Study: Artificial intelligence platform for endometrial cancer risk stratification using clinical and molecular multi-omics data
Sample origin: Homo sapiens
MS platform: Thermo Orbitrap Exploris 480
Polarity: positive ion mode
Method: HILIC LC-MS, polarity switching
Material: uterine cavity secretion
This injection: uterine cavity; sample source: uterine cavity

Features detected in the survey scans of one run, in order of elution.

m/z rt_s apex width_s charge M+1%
568.853 213 1.5e6 7 1 35
494.360 213 1.2e6 4 - -
579.844 213 1.0e6 9 - -
624.507 213 9.4e5 4 - -
649.518 213 8.2e5 5 - -
885.551 213 8.0e5 17 - -
996.704 213 6.8e5 9 - -
1045.719 213 6.6e5 3 - -
606.450 213 6.6e5 4 - -
966.658 213 6.2e5 3 - -
812.543 214 3.8e6 5 1 57
689.524 214 3.4e6 5 - -
492.345 214 3.0e6 5 2 44
716.551 214 2.9e6 7 1 38
584.473 214 2.6e6 3 - -
628.500 214 2.5e6 21 - -
587.832 214 1.7e6 7 - -
623.503 214 1.4e6 6 - -
810.526 214 1.2e6 7 1 60
848.631 214 1.2e6 9 - -
127.098 214 1.2e6 8 - -
529.382 214 1.1e6 6 - -
892.656 214 9.3e5 12 - -
503.254 214 7.9e5 5 - -
556.858 214 7.7e5 9 - -
808.510 214 7.3e5 4 - -
646.500 214 6.9e5 6 - -
655.563 214 6.9e5 5 - -
104.992 214 6.6e5 16 - -
443.253 214 5.6e5 5 - -
490.330 214 5.5e5 5 - -
652.410 214 5.1e5 7 - -
897.487 214 5.1e5 3 - -
301.118 214 3.4e6 9 1 24
340.248 214 3.2e6 6 1 21
502.326 214 2.8e6 5 - -
488.311 214 2.5e6 5 - -
485.264 214 2.3e6 3 - -
330.264 214 1.2e6 9 - -
116.107 214 1.1e6 5 - -
86.097 214 1.1e6 10 - -
516.197 214 1.1e6 4 - -
578.417 214 1.0e6 5 - -
881.515 214 1.0e6 5 - -
102.037 214 6.8e5 7 - -
85.011 214 6.6e5 5 - -
336.070 214 6.1e5 6 - -
619.487 214 6.0e5 7 - -
131.016 214 5.6e5 6 - -
450.040 214 4.9e5 7 - -
148.043 215 5.6e6 5 - -
510.355 215 5.5e6 5 - -
599.503 215 4.5e6 6 1 49
1136.700 215 2.0e6 7 1 55
355.127 215 9.3e5 11 - -
286.090 215 9.1e5 10 - -
294.316 215 5.5e5 3 - -
883.526 215 5.4e5 4 - -
572.370 216 5.6e6 5 1 33
483.248 216 1.8e6 3 - -
552.401 216 1.6e6 5 - -
601.518 216 1.5e6 6 - -
283.108 216 1.3e6 8 - -
574.385 216 1.1e6 5 - -
594.352 216 9.2e5 5 - -
576.402 216 8.9e5 4 - -
531.327 216 8.6e5 12 - -
552.306 216 7.9e5 13 - -
70.065 216 7.7e5 31 - -
257.100 216 7.2e5 7 - -
618.485 216 6.9e5 4 - -
230.115 216 6.5e5 7 - -
387.289 216 6.1e5 3 - -
298.097 216 5.7e5 30 - -
100.051 216 5.5e5 5 - -
445.269 216 5.3e5 7 - -
255.113 216 5.1e5 5 - -
590.454 216 4.4e6 5 1 27
486.295 216 1.6e6 4 - -
452.313 216 1.1e6 5 - -
614.452 216 9.4e5 4 - -
574.317 216 7.2e5 7 - -
788.543 216 6.8e5 5 - -
368.143 216 4.8e5 5 - -
478.329 217 4.6e6 11 - -
510.392 217 4.1e6 4 - -
328.248 217 4.0e6 9 1 22
991.672 217 3.9e6 3 - -
536.295 217 3.5e6 7 - -
590.322 217 3.4e6 5 1 39
496.291 217 2.2e6 5 - -
490.352 217 2.0e6 4 - -
606.295 217 1.9e6 6 1 37
231.170 217 1.8e6 9 - -
603.533 217 1.5e6 5 1 48
514.359 217 1.5e6 5 - -
548.275 217 1.5e6 13 - -
538.386 217 1.4e6 4 - -
502.269 217 6.9e5 11 - -
586.420 217 6.3e5 3 - -
144.102 217 4.8e5 5 - -
570.354 218 5.9e6 5 1 32
361.274 218 2.6e6 6 - -
264.108 218 2.2e6 15 - -
609.844 218 2.1e6 10 - -
584.311 218 1.4e6 4 - -
530.358 218 1.3e6 11 - -
507.248 218 1.1e6 3 - -
575.503 218 1.1e6 7 - -
588.337 218 1.0e6 13 - -
586.326 218 1.0e6 6 - -
601.858 218 1.0e6 4 - -
476.254 218 9.3e5 5 - -
346.176 218 5.5e5 5 - -
98.984 218 5.3e5 5 - -
582.295 218 5.6e6 5 1 37
564.438 218 3.4e6 5 1 39
503.253 218 1.4e6 5 - -
525.278 218 1.3e6 12 - -
466.351 218 1.1e6 7 - -
1180.726 218 9.8e5 13 1 55
797.501 218 9.0e5 11 - -
710.452 218 7.2e5 3 - -
482.262 218 6.4e5 4 - -
257.175 218 6.1e5 3 - -
481.233 218 5.1e5 5 - -
916.567 218 4.9e5 5 - -
577.517 218 4.7e5 3 - -
487.279 219 4.9e6 5 1 25
460.280 219 2.9e6 5 - -
485.264 219 2.7e6 4 1 30
536.371 219 2.3e6 5 - -
367.140 219 1.9e6 9 - -
1045.718 219 1.7e6 3 1 54
590.866 219 1.4e6 10 2 92
338.232 219 1.1e6 8 - -
209.103 219 1.0e6 4 - -
146.060 220 3.0e6 8 - -
337.273 220 1.5e6 6 - -
610.347 220 1.4e6 7 - -
1047.733 220 1.4e6 4 - -
538.422 220 1.3e6 5 - -
170.060 220 1.3e6 7 - -
444.368 220 1.2e6 5 - -
1067.701 220 1.0e6 5 1 72
266.285 220 1.0e6 6 - -
343.259 220 9.3e5 9 - -
602.357 220 9.1e5 7 - -
1065.685 220 7.3e5 5 - -
734.552 220 6.7e5 4 - -
536.407 220 2.2e6 5 - -
442.352 220 1.4e6 5 1 41
1043.700 220 1.4e6 4 1 48
532.336 220 1.3e6 5 - -
872.542 220 6.9e5 17 - -
349.129 220 5.8e5 7 - -
1019.702 221 2.9e6 7 1 62
483.248 221 2.0e6 5 - -
1041.684 221 1.7e6 6 1 48
285.100 221 1.3e6 7 - -
534.391 221 1.2e6 5 1 41
87.044 221 1.0e6 8 - -
124.085 221 5.5e5 8 - -
1017.686 222 3.5e6 3 1 49
104.107 222 2.7e6 14 - -
508.340 222 2.2e6 5 1 26
612.879 222 1.7e6 6 2 55
1039.668 222 1.6e6 3 1 67
1037.652 222 1.3e6 3 - -
115.087 222 1.2e6 13 - -
438.319 222 9.4e5 7 - -
144.081 222 8.9e5 7 - -
656.348 222 5.2e5 9 - -
475.222 222 2.6e6 5 1 33
1015.670 222 2.5e6 4 1 67
146.117 222 2.4e6 9 - -
302.233 222 2.1e6 8 - -
269.126 222 2.1e6 8 - -
742.476 222 1.5e6 5 - -
623.870 222 1.3e6 4 2 70
552.305 222 7.0e5 4 - -
1048.645 222 4.7e5 10 - -
524.274 223 5.7e6 6 1 26
528.308 223 4.9e6 5 1 34
530.324 223 4.5e6 5 1 29
1013.654 223 3.6e6 4 1 48
631.857 223 2.9e6 7 2 68
548.274 223 2.3e6 5 - -
530.358 223 1.7e6 5 1 45
484.282 223 1.5e6 7 - -
440.336 223 1.2e6 5 - -
385.274 223 1.1e6 17 - -
564.249 223 1.1e6 4 - -
506.324 223 1.0e6 4 1 34
1029.628 223 8.9e5 3 - -
118.065 223 8.5e5 6 - -
642.322 223 8.0e5 7 2 72
124.086 223 7.4e5 3 - -
550.290 223 7.3e5 3 - -
258.110 223 6.5e5 17 - -
